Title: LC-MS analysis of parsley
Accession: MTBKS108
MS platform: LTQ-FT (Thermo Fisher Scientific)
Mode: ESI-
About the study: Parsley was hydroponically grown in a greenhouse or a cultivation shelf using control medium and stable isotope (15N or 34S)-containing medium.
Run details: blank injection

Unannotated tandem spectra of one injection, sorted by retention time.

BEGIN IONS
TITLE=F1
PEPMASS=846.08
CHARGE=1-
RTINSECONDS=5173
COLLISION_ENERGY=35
846.44 6
828.95 16
828.32 18
826.50 19
823.29 8
813.88 16
802.54 8
801.25 13
799.54 13
789.33 5
782.89 7
782.19 100
763.26 11
749.74 37
659.64 3
631.33 6
545.17 36
515.18 90
514.39 24
502.07 20
391.24 5
383.76 14
374.34 22
315.31 16
244.13 12
END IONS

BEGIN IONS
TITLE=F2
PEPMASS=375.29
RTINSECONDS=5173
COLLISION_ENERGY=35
358.12 3
357.29 100
354.95 10
343.39 15
339.13 7
331.13 4
329.05 11
321.43 3
311.18 8
307.08 3
303.43 5
295.41 2
276.13 2
271.17 2
262.96 2
253.51 7
243.06 2
241.43 2
233.50 2
157.33 2
END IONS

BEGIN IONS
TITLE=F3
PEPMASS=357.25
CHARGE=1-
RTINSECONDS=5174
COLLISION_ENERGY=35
341.32 8
339.27 100
323.39 9
321.28 3
315.19 3
313.44 3
311.32 3
299.24 3
297.43 6
285.27 4
271.28 3
257.26 3
243.18 2
229.21 5
215.17 2
END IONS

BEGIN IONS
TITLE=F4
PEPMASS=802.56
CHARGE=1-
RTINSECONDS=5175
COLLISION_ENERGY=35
802.21 9
793.88 7
784.61 8
783.67 6
756.88 2
742.63 100
718.52 3
691.60 4
489.66 3
472.33 3
END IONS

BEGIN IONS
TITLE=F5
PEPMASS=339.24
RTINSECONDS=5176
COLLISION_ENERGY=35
323.37 30
322.12 13
321.31 100
303.30 3
295.27 8
293.46 2
285.18 6
275.23 6
271.26 7
183.12 7
171.13 3
155.05 2
130.29 3
END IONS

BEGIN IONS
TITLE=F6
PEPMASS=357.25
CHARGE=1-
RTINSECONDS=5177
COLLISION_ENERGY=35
341.42 9
339.37 100
323.39 13
313.26 3
310.86 3
299.31 3
297.24 4
285.30 4
271.20 4
257.31 5
243.19 6
229.20 5
227.16 2
215.25 2
201.09 3
199.17 3
187.18 2
END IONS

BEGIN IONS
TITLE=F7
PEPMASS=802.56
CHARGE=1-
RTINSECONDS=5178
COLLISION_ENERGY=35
802.35 5
786.93 2
785.38 3
774.72 2
756.58 3
748.95 3
742.58 100
721.48 3
END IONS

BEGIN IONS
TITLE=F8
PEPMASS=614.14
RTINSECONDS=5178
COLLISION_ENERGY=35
596.35 69
595.45 58
578.23 100
576.26 50
571.18 28
570.16 54
568.34 45
567.68 61
566.54 11
560.19 50
554.63 36
549.87 16
549.24 35
546.13 100
528.64 45
523.54 43
517.71 47
513.89 9
481.21 22
480.54 8
393.99 16
355.67 41
345.52 20
322.10 35
316.23 17
283.80 49
255.05 23
END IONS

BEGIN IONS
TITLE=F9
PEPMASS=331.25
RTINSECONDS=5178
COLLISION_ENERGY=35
314.37 5
313.30 100
311.47 6
295.43 8
288.22 5
285.08 64
269.41 10
268.22 19
261.21 3
251.24 14
234.94 14
189.11 4
END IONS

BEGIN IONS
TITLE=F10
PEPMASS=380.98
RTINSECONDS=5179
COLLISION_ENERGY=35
381.35 13
364.15 4
363.54 61
362.87 71
353.44 19
346.43 15
345.33 14
344.52 23
340.95 11
337.48 51
335.72 5
334.94 42
333.43 3
331.38 2
329.42 11
321.35 3
320.74 22
319.32 11
313.41 100
312.14 3
309.28 5
305.06 5
301.19 11
299.85 9
296.88 8
285.31 4
281.59 4
279.57 11
271.09 13
255.44 19
249.97 4
247.56 11
235.08 6
187.20 19
168.97 52
118.92 30
END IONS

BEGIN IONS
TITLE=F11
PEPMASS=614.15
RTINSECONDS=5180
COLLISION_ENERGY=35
614.20 14
597.14 23
596.11 10
595.44 39
578.29 16
575.94 21
570.91 32
568.80 35
568.20 100
567.52 88
556.46 63
552.02 20
551.31 5
548.38 25
546.11 19
537.58 16
532.01 17
523.91 9
500.48 8
497.05 12
495.47 27
475.03 10
469.37 19
465.16 11
402.87 12
343.77 10
342.81 16
337.26 12
312.14 12
END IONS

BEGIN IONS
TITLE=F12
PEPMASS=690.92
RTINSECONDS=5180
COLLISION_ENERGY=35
690.75 30
682.60 18
672.68 100
671.77 33
654.64 4
649.19 8
645.00 26
644.31 7
638.23 9
617.47 13
602.75 13
592.69 11
591.36 6
580.96 40
561.10 15
558.98 10
519.36 8
514.40 22
END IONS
